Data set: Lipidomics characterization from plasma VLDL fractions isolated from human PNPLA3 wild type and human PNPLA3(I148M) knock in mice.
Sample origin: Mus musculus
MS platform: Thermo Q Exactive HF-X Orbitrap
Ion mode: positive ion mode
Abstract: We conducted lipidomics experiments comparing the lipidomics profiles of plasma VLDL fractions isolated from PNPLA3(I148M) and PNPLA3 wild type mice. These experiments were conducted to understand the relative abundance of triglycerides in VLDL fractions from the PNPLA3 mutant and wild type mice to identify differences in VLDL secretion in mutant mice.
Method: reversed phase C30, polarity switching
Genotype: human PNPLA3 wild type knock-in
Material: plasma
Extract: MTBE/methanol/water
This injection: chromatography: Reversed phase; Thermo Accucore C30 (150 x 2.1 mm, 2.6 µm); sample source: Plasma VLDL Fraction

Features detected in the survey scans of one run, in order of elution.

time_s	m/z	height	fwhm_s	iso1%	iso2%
1292	673.697	1.5e5	5	-	-
1292	745.755	1.4e5	10	-	-
1293	374.303	4.5e5	17	-	-
1293	413.266	4.5e5	18	-	-
1293	350.266	4.0e5	37	-	-
1293	814.715	1.8e5	8	-	-
1293	335.978	1.8e5	5	-	-
1293	270.142	1.7e5	17	-	-
1293	865.797	1.6e5	4	-	-
1294	283.187	1.7e5	9	-	-
1295	942.848	7.0e5	10	-	-
1295	222.135	1.6e5	10	-	-
1295	327.178	1.6e5	7	-	-
1295	858.792	4.7e5	5	-	-
1295	341.157	1.7e5	15	-	-
1296	923.746	5.4e5	12	-	-
1296	225.950	4.4e5	7	-	-
1297	969.861	4.4e5	11	-	-
1297	225.957	3.2e5	11	-	-
1297	241.096	2.4e5	19	-	-
1297	280.176	2.2e5	36	-	-
1298	917.831	6.7e5	8	-	-
1298	359.167	4.7e5	87	-	-
1298	225.706	4.4e5	12	-	-
1298	614.484	4.3e5	137	-	-
1298	905.759	3.7e5	5	-	-
1298	259.140	3.2e5	109	-	-
1298	739.573	2.9e5	35	-	-
1298	240.171	2.9e5	24	-	-
1298	388.254	2.9e5	38	-	-
1298	246.120	2.9e5	61	-	-
1298	227.070	2.6e5	4	-	-
1298	540.448	2.6e5	61	-	-
1298	384.347	2.4e5	29	-	-
1298	266.147	2.4e5	57	-	-
1298	267.157	1.8e5	36	-	-
1298	272.185	1.7e5	8	-	-
1299	224.908	6.4e5	10	-	-
1299	997.812	5.3e5	4	-	-
1299	512.301	3.8e5	15	-	-
1299	415.211	3.4e5	241	-	-
1299	419.315	3.0e5	13	-	-
1299	249.171	2.9e5	25	-	-
1299	453.325	2.8e5	78	-	-
1299	253.191	2.7e5	10	-	-
1299	255.145	2.6e5	39	-	-
1299	785.688	2.5e5	32	-	-
1299	265.202	2.5e5	47	-	-
1299	408.331	2.5e5	7	-	-
1299	241.202	2.5e5	19	-	-
1299	252.145	2.2e5	7	-	-
1299	311.144	1.9e5	17	-	-
1300	933.786	6.9e5	7	-	-
1300	393.333	4.9e5	35	-	-
1300	971.842	4.8e5	4	-	-
1300	226.130	2.5e5	13	-	-
1301	745.656	6.6e5	145	-	-
1301	729.657	4.7e5	54	-	-
1301	689.692	3.6e5	8	-	-
1301	430.364	3.1e5	18	-	-
1301	212.948	3.0e5	5	-	-
1301	452.358	2.1e5	22	-	-
1301	494.477	2.0e5	5	-	-
1302	408.368	7.0e5	265	-	-
1302	212.692	6.0e5	5	-	-
1302	212.698	4.5e5	5	-	-
1302	512.416	4.1e5	242	-	-
1302	212.943	3.7e5	4	-	-
1302	420.332	3.2e5	17	-	-
1302	791.689	2.4e5	27	-	-
1302	872.721	1.9e5	3	-	-
1302	848.771	2.3e5	5	-	-
1302	301.162	2.2e5	13	-	-
1302	210.098	2.1e5	26	-	-
1302	313.162	2.1e5	14	-	-
1302	221.176	1.8e5	17	-	-
1303	883.798	6.0e5	3	-	-
1303	938.817	4.6e5	7	-	-
1303	243.211	4.2e5	3	-	-
1303	227.187	2.1e5	37	-	-
1304	785.655	5.8e5	5	-	-
1304	551.503	5.6e5	8	39	-
1304	697.592	3.9e5	5	64	-
1304	902.922	3.3e5	5	-	-
1304	970.861	3.1e5	3	-	-
1304	257.226	2.7e5	4	-	-
1304	287.273	2.7e5	4	-	-
1304	281.159	2.1e5	16	-	-
1304	432.280	2.1e5	10	-	-
1304	668.617	2.0e5	5	-	-
1304	343.224	2.0e5	15	-	-
1304	337.234	2.0e5	11	-	-
1304	329.245	1.9e5	7	-	-
1304	659.601	1.9e5	5	-	-
1305	748.525	3.4e5	60	-	-
1305	235.130	2.1e5	14	-	-
1305	725.688	2.1e5	12	-	-
1305	329.193	1.9e5	10	-	-
1305	345.188	1.9e5	12	-	-
1306	934.826	4.8e5	4	70	-
1306	212.159	1.8e5	11	-	-
1306	381.340	1.5e5	15	-	-
1306	339.177	1.4e5	9	-	-
1307	207.085	2.9e5	37	-	-
1307	542.427	1.8e5	12	-	-
1308	705.639	5.5e5	11	-	-
1308	287.147	1.9e5	10	-	-
1308	372.280	1.4e5	5	-	-
1309	746.659	3.3e5	113	-	-
1309	1007.864	2.8e5	10	-	-
1309	717.724	2.4e5	54	-	-
1309	990.864	2.1e5	4	-	-
1309	884.807	1.8e5	5	-	-
1309	204.159	1.7e5	10	-	-
1309	407.335	1.6e5	5	-	-
1310	376.319	5.4e5	12	-	-
1310	215.125	4.8e5	13	-	-
1310	392.313	4.4e5	12	-	-
1310	337.104	3.8e5	14	-	-
1310	709.614	3.5e5	11	-	-
1310	365.136	2.8e5	13	-	-
1310	443.334	2.4e5	10	-	-
1310	248.124	2.2e5	12	-	-
1310	265.127	1.6e5	8	-	-
1310	483.272	1.5e5	6	-	-
1310	310.235	5.4e5	11	-	-
1310	940.832	4.4e5	6	71	-
1310	213.110	3.3e5	10	-	-
1310	415.303	2.5e5	8	-	-
1310	437.193	2.3e5	7	-	-
1310	1004.863	1.9e5	4	-	-
1310	524.367	1.5e5	4	-	-
1310	814.715	1.5e5	5	-	-
1311	895.773	4.0e5	5	65	-
1311	283.224	3.2e5	12	-	-
1311	989.863	2.4e5	6	-	-
1311	308.243	1.8e5	11	-	-
1312	328.254	4.4e5	11	-	-
1312	406.329	4.0e5	40	-	-
1312	517.256	3.7e5	14	-	-
1312	443.183	3.5e5	9	-	-
1312	299.110	3.4e5	37	-	-
1312	915.821	3.3e5	6	-	-
1312	961.855	3.3e5	4	74	-
1312	858.792	3.0e5	5	-	-
1312	726.612	2.1e5	14	-	-
1312	770.691	2.1e5	10	-	-
1312	743.678	1.7e5	7	-	-
1312	293.209	1.7e5	8	-	-
1312	331.209	1.6e5	7	-	-
1313	978.850	5.2e5	7	82	-
1313	413.266	4.2e5	11	-	-
1313	215.079	3.6e5	12	-	-
1313	685.436	2.9e5	8	52	-
1313	680.579	2.6e5	10	-	-
1313	344.176	2.6e5	12	-	-
1313	341.266	2.6e5	11	-	-
1313	766.719	1.9e5	7	-	-
1313	390.298	1.8e5	12	-	-
1313	444.324	1.5e5	6	-	-
1314	869.758	2.9e5	4	-	-
1314	266.173	2.8e5	11	-	-
1314	313.117	2.3e5	35	-	-
1314	304.121	1.5e5	11	-	-
1315	774.692	5.5e5	239	-	-
1315	910.824	2.4e5	5	-	-
1315	875.753	2.1e5	10	-	-
1315	249.171	1.9e5	10	-	-
1315	373.183	1.6e5	3	-	-
1315	262.050	1.5e5	10	-	-
1315	453.397	1.5e5	6	-	-
1316	408.332	2.5e5	9	-	-
1316	573.901	2.4e5	9	-	-
1316	589.604	2.0e5	5	-	-
1317	980.861	3.6e5	15	62	-
1317	341.112	2.6e5	212	-	-
1317	279.158	2.2e5	8	-	-
1317	265.133	1.9e5	7	-	-
1317	400.321	1.8e5	6	-	-
1317	213.171	1.5e5	10	-	-
1317	233.226	6.7e5	6	-	-
1317	338.217	3.7e5	9	-	-
1317	421.352	2.8e5	86	-	-
1317	675.658	2.8e5	19	-	-
1317	313.996	2.6e5	22	-	-
1317	222.171	2.3e5	12	-	-
1317	701.729	2.2e5	10	-	-
1317	214.180	2.2e5	29	-	-
1317	571.461	2.2e5	31	-	-
1317	919.847	2.2e5	4	-	-
1317	212.139	2.1e5	20	-	-
1317	240.153	1.8e5	6	-	-
1317	446.342	1.7e5	6	-	-
1317	258.156	1.7e5	8	-	-
1318	711.548	7.2e5	5	42	-
1318	273.258	6.2e5	5	-	-
1318	352.321	6.2e5	36	-	-
1318	219.211	5.9e5	6	-	-
1318	229.194	5.6e5	4	-	-
1318	521.505	5.2e5	20	-	-
